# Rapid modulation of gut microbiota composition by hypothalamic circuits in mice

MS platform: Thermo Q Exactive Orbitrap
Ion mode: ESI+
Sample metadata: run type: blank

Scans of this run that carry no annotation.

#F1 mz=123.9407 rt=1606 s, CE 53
83.061 999
60.933 832
66.061 812

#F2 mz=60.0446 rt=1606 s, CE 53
60.081 999
60.045 110
60.056 22

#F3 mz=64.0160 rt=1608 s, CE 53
64.018 999
62.268 537
52.614 431

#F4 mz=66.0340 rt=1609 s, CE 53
66.034 999
57.536 29
57.382 27
55.454 25
60.122 24
60.289 23
53.570 23
62.179 23
64.440 23
61.622 23
59.640 23
58.977 23
63.082 22
60.310 22
58.912 22
50.541 21
54.926 21
53.146 21
61.384 21
50.048 20
63.912 20

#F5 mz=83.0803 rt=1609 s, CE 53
78.478 999
59.606 812
75.892 750
78.449 739
79.315 696
55.264 679
54.304 675

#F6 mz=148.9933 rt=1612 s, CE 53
131.708 999
59.106 971
73.192 956
64.122 916
53.174 864
58.825 818
55.273 804

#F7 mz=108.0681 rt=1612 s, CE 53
92.001 999
54.076 434
53.986 418
52.071 372

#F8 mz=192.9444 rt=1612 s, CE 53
120.857 999
76.591 837
81.553 828
134.072 821
51.167 796
70.317 683

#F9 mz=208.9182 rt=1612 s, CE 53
190.223 999
136.789 768
115.635 749
102.882 729
142.641 714
109.251 707
84.012 695
101.277 684
56.799 680
68.582 673

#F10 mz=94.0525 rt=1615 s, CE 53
52.019 999
63.080 483
50.343 400

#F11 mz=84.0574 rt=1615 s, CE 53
68.041 999
56.050 690

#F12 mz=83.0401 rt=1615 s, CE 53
63.413 999
80.198 998
59.795 867
56.194 841

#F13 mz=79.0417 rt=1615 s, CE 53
52.019 999
63.998 71
79.042 65
53.003 60
59.776 47
53.635 44
64.122 43
54.586 39
67.425 38

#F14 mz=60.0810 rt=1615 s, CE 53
60.081 999
60.045 120

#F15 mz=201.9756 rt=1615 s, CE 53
114.991 999
107.647 995
119.611 949
119.156 900
131.418 882
129.749 872
69.570 816
70.168 795

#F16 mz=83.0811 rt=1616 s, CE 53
74.096 999
75.804 414
81.300 401
56.125 378
72.434 369

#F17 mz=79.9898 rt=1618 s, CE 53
70.606 999
59.825 909
77.234 813

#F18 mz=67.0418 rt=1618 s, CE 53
54.180 999
53.864 988

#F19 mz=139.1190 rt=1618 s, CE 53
92.110 999
92.004 456
54.903 290

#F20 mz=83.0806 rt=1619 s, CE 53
78.563 999

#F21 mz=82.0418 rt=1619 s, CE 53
55.038 999
54.034 489

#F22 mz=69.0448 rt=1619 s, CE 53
69.045 999
53.582 25

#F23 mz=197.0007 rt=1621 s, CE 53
72.938 999
155.159 470
60.085 465
194.014 459

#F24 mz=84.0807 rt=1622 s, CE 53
84.081 999
75.031 363

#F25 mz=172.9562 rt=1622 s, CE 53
74.361 999
110.066 916
108.535 907
83.396 898
160.721 891
104.388 872
51.131 646

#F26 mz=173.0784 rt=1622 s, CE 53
173.079 999
92.001 448
115.964 386
104.879 335
121.005 324
59.057 323

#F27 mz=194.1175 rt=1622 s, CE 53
194.117 999
107.049 799
135.044 725
149.059 327

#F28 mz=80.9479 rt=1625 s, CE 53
54.034 999
53.998 403

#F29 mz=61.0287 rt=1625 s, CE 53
61.029 999
55.912 613

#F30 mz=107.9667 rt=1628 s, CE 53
54.885 999
52.293 892

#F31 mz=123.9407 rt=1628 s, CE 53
92.001 999
83.060 938
77.091 785
55.023 616
96.043 556

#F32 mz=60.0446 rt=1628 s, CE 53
60.081 999
60.045 105
60.056 18

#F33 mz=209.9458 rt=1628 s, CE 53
92.005 999
175.867 924
205.707 907
189.312 895
72.572 832
98.545 767
92.000 766
65.151 726
54.638 671
51.161 652
56.470 621

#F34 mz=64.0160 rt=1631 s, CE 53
64.018 999
50.880 296
50.578 278
56.172 266

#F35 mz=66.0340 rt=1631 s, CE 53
66.034 999
59.568 27

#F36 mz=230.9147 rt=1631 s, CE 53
225.351 999
229.233 933
73.461 889
77.418 840
53.413 830
68.747 788
67.017 723

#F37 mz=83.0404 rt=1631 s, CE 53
74.097 999
76.043 815
53.000 611

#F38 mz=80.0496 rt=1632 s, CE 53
80.049 999
73.464 918

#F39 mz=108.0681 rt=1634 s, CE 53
92.003 999
53.966 544
57.981 501
52.993 454

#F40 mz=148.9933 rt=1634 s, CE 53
58.564 999
50.747 984
107.967 981
107.306 955
133.069 924
95.714 878
59.816 789

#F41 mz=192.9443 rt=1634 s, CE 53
71.871 999
118.541 975
90.427 941
96.948 933
141.106 884
81.854 879
83.062 867
62.823 850
78.217 786
59.440 686

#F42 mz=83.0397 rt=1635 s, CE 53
51.429 999
67.105 887
74.166 863
53.697 815
57.160 754
60.826 737
63.759 733
63.500 723

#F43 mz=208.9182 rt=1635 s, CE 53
132.219 999
110.729 739
86.697 723
131.817 710

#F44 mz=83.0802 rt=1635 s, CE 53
74.096 999
63.400 546
55.721 489

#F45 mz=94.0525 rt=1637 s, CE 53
94.052 999
52.019 746
53.417 495
61.501 447

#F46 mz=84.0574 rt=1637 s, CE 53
84.056 999
53.026 683

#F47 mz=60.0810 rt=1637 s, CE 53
60.081 999
52.033 6

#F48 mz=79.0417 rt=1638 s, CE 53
52.019 999
79.042 171
76.051 44
51.121 41

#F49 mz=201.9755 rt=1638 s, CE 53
145.373 999
134.407 952
114.591 906
94.903 794
93.043 756
56.467 725

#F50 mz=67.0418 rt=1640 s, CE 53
53.053 999
60.130 907

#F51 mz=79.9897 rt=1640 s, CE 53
53.003 999
77.738 939
57.853 905
62.206 893
53.030 751
